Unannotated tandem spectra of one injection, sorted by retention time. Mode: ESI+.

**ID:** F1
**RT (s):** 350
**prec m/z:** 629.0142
* 102.0643 Th, 29
* 124.0761 Th, 25
* 133.0826 Th, 100
* 137.0624 Th, 15
* 144.0730 Th, 68
* 155.0779 Th, 12
* 155.0951 Th, 17
* 166.0832 Th, 28
* 168.1001 Th, 13
* 177.1075 Th, 78
* 180.0963 Th, 22
* 188.1004 Th, 13
* 210.1093 Th, 17
* 221.1344 Th, 28
* 232.1227 Th, 14
* 243.1183 Th, 12
* 303.1621 Th, 14
* 327.1208 Th, 19
* 331.1595 Th, 15
* 361.1718 Th, 11
* 377.1607 Th, 70
* 378.1639 Th, 28
* 393.1989 Th, 11
* 466.2200 Th, 14
* 484.2316 Th, 19
* 485.2419 Th, 12
* 502.2391 Th, 42
* 627.3239 Th, 12
//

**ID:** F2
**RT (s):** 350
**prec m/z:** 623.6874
* 102.0634 Th, 12
* 115.0717 Th, 5
* 124.0765 Th, 11
* 133.0811 Th, 36
* 134.0867 Th, 7
* 144.0714 Th, 10
* 146.0873 Th, 11
* 155.0949 Th, 17
* 166.0817 Th, 7
* 168.0965 Th, 7
* 174.0682 Th, 6
* 177.1051 Th, 21
* 178.1071 Th, 5
* 180.0949 Th, 11
* 221.1279 Th, 7
* 265.1542 Th, 5
* 301.1385 Th, 4
* 302.1533 Th, 5
* 309.1790 Th, 6
* 329.1710 Th, 4
* 377.1565 Th, 13
* 393.9596 Th, 5
* 415.9585 Th, 7
* 466.2183 Th, 4
* 477.9726 Th, 6
* 502.2389 Th, 7
* 539.9861 Th, 22
* 622.0065 Th, 100
//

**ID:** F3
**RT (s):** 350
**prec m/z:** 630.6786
* 102.0639 Th, 56
* 124.0755 Th, 43
* 133.0812 Th, 87
* 144.0708 Th, 35
* 146.0882 Th, 41
* 166.0836 Th, 22
* 177.1057 Th, 100
* 178.1107 Th, 18
* 180.0938 Th, 50
* 184.0565 Th, 14
* 188.0954 Th, 20
* 202.0754 Th, 16
* 210.1071 Th, 14
* 221.1299 Th, 34
* 222.1299 Th, 18
* 289.1427 Th, 15
* 303.1602 Th, 37
* 329.1400 Th, 26
* 329.1723 Th, 19
* 330.1794 Th, 13
* 377.1528 Th, 18
* 378.1619 Th, 20
* 466.2165 Th, 18
* 470.2460 Th, 15
* 484.2231 Th, 19
* 502.2400 Th, 40
* 628.6629 Th, 19
* 628.9951 Th, 49
//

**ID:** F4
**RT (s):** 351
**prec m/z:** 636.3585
* 102.0637 Th, 49
* 124.0782 Th, 18
* 131.0546 Th, 15
* 133.0815 Th, 100
* 134.0815 Th, 19
* 144.0717 Th, 49
* 155.0914 Th, 19
* 166.0826 Th, 37
* 168.0972 Th, 22
* 177.1061 Th, 75
* 180.0940 Th, 18
* 181.0971 Th, 12
* 182.0556 Th, 15
* 188.1001 Th, 24
* 196.0854 Th, 14
* 210.1078 Th, 11
* 221.1268 Th, 24
* 232.1199 Th, 12
* 254.1349 Th, 13
* 291.1599 Th, 14
* 303.1599 Th, 19
* 329.1710 Th, 64
* 330.1731 Th, 31
* 331.0686 Th, 10
* 331.1566 Th, 11
* 343.1523 Th, 14
* 344.1603 Th, 15
* 375.1930 Th, 11
//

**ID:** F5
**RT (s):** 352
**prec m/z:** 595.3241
* 102.0615 Th, 5
* 126.0842 Th, 7
* 133.0814 Th, 7
* 152.0566 Th, 4
* 166.0812 Th, 9
* 167.0859 Th, 4
* 177.1057 Th, 5
* 180.0933 Th, 19
* 233.0535 Th, 4
* 285.1401 Th, 4
* 299.1611 Th, 11
* 300.1709 Th, 28
* 301.1725 Th, 7
* 303.1559 Th, 10
* 343.1557 Th, 4
* 344.1577 Th, 19
* 344.2058 Th, 4
* 345.1656 Th, 81
* 346.1707 Th, 31
* 347.1701 Th, 6
* 414.1257 Th, 4
* 425.2465 Th, 7
* 426.2455 Th, 4
* 469.2330 Th, 7
* 470.2454 Th, 100
* 471.2494 Th, 42
* 593.3110 Th, 16
* 595.3229 Th, 72
//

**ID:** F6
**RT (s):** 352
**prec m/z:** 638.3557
* 102.0626 Th, 43
* 115.0713 Th, 16
* 124.0756 Th, 39
* 125.0220 Th, 13
* 127.0729 Th, 11
* 131.0645 Th, 14
* 133.0802 Th, 100
* 135.0871 Th, 11
* 144.0721 Th, 41
* 146.0855 Th, 19
* 155.0947 Th, 15
* 166.0819 Th, 21
* 168.0936 Th, 19
* 177.1042 Th, 48
* 178.1066 Th, 11
* 180.0923 Th, 37
* 199.1201 Th, 17
* 210.1064 Th, 11
* 221.1293 Th, 16
* 222.1321 Th, 13
* 232.1233 Th, 12
* 265.1447 Th, 11
* 293.1734 Th, 12
* 329.1689 Th, 37
* 330.1708 Th, 22
* 331.1557 Th, 17
* 344.1537 Th, 16
* 481.2365 Th, 11
//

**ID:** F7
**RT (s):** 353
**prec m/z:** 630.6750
* 124.0753 Th, 30
* 133.0796 Th, 100
* 144.0685 Th, 42
* 146.0892 Th, 29
* 166.0773 Th, 50
* 168.0971 Th, 27
* 177.1042 Th, 45
* 180.0957 Th, 79
* 182.0524 Th, 29
* 188.1006 Th, 31
* 196.0922 Th, 29
* 202.0742 Th, 36
* 221.1241 Th, 30
* 265.1486 Th, 36
* 293.1785 Th, 34
* 303.1563 Th, 81
* 326.1427 Th, 25
* 327.1228 Th, 42
* 329.1349 Th, 85
* 377.1519 Th, 47
* 378.1515 Th, 38
* 405.1224 Th, 24
* 468.2286 Th, 33
* 470.2750 Th, 26
* 502.2382 Th, 34
* 503.1742 Th, 26
* 505.2379 Th, 26
* 630.6719 Th, 23
//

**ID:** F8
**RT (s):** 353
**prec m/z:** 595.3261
* 89.0725 Th, 3
* 124.0722 Th, 4
* 166.0781 Th, 12
* 168.0979 Th, 5
* 180.0951 Th, 15
* 194.1141 Th, 3
* 271.0822 Th, 4
* 285.1484 Th, 5
* 299.1671 Th, 3
* 300.1751 Th, 15
* 303.0804 Th, 4
* 303.1507 Th, 5
* 305.1753 Th, 3
* 343.1547 Th, 10
* 344.1585 Th, 19
* 344.7576 Th, 3
* 345.1681 Th, 81
* 346.1717 Th, 19
* 393.1719 Th, 3
* 425.2503 Th, 3
* 468.2233 Th, 4
* 469.2381 Th, 4
* 470.2469 Th, 100
* 471.2509 Th, 30
* 472.2567 Th, 11
* 559.1091 Th, 3
* 593.3091 Th, 13
* 595.3272 Th, 70
//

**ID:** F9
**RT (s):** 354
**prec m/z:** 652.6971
* 102.0646 Th, 42
* 117.0894 Th, 25
* 124.0738 Th, 42
* 133.0816 Th, 100
* 134.0842 Th, 19
* 137.0554 Th, 26
* 144.0726 Th, 27
* 146.0890 Th, 19
* 146.1138 Th, 13
* 155.0907 Th, 17
* 164.0980 Th, 20
* 166.0822 Th, 24
* 168.0961 Th, 21
* 177.1064 Th, 49
* 180.0949 Th, 16
* 221.1300 Th, 24
* 246.1081 Th, 15
* 283.1655 Th, 20
* 291.1680 Th, 20
* 333.0992 Th, 15
* 377.1242 Th, 15
* 410.2501 Th, 13
* 479.1430 Th, 17
* 492.1481 Th, 14
* 499.1870 Th, 13
* 502.5520 Th, 14
* 503.6532 Th, 20
* 628.6190 Th, 14
//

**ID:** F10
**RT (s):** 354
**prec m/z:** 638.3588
* 102.0640 Th, 34
* 124.0767 Th, 31
* 126.0890 Th, 26
* 133.0812 Th, 100
* 136.1040 Th, 29
* 145.0946 Th, 29
* 162.0931 Th, 28
* 168.0924 Th, 30
* 177.1055 Th, 57
* 180.0938 Th, 60
* 219.0611 Th, 28
* 232.1213 Th, 30
* 274.1101 Th, 24
* 291.1558 Th, 32
* 301.1467 Th, 26
* 337.1366 Th, 24
* 343.1566 Th, 45
* 344.1552 Th, 54
* 345.1645 Th, 47
* 347.1508 Th, 28
* 349.1301 Th, 26
* 368.1228 Th, 22
* 384.8528 Th, 23
* 436.2055 Th, 24
* 464.2153 Th, 25
* 516.2174 Th, 24
* 589.2805 Th, 26
* 635.3184 Th, 25
//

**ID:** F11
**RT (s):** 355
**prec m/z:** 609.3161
* 124.0731 Th, 6
* 180.0976 Th, 100
* 181.1003 Th, 15
* 182.0760 Th, 5
* 303.1627 Th, 43
* 304.1655 Th, 7
* 317.1404 Th, 3
* 359.1908 Th, 4
* 484.2657 Th, 9
* 485.2621 Th, 3
//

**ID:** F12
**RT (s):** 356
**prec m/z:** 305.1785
* 109.0974 Th, 13
* 120.0775 Th, 27
* 121.0689 Th, 12
* 122.0938 Th, 26
* 124.0719 Th, 16
* 126.0917 Th, 29
* 134.0944 Th, 27
* 136.0712 Th, 29
* 138.0945 Th, 25
* 142.0574 Th, 13
* 164.0664 Th, 100
* 177.1571 Th, 16
* 180.0974 Th, 89
* 181.1025 Th, 24
* 182.1125 Th, 45
* 187.1419 Th, 11
* 207.0504 Th, 13
* 216.1814 Th, 12
* 218.0207 Th, 12
* 232.1303 Th, 11
* 244.0962 Th, 27
* 245.0833 Th, 12
* 259.1586 Th, 12
* 260.1130 Th, 12
* 273.0944 Th, 11
* 287.0347 Th, 12
* 288.1268 Th, 12
* 303.1950 Th, 13
//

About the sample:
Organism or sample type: Homo sapiens
Mass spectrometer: maXis
Study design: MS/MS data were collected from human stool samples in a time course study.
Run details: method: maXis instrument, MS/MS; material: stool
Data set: Human Stool Study from Human Stool
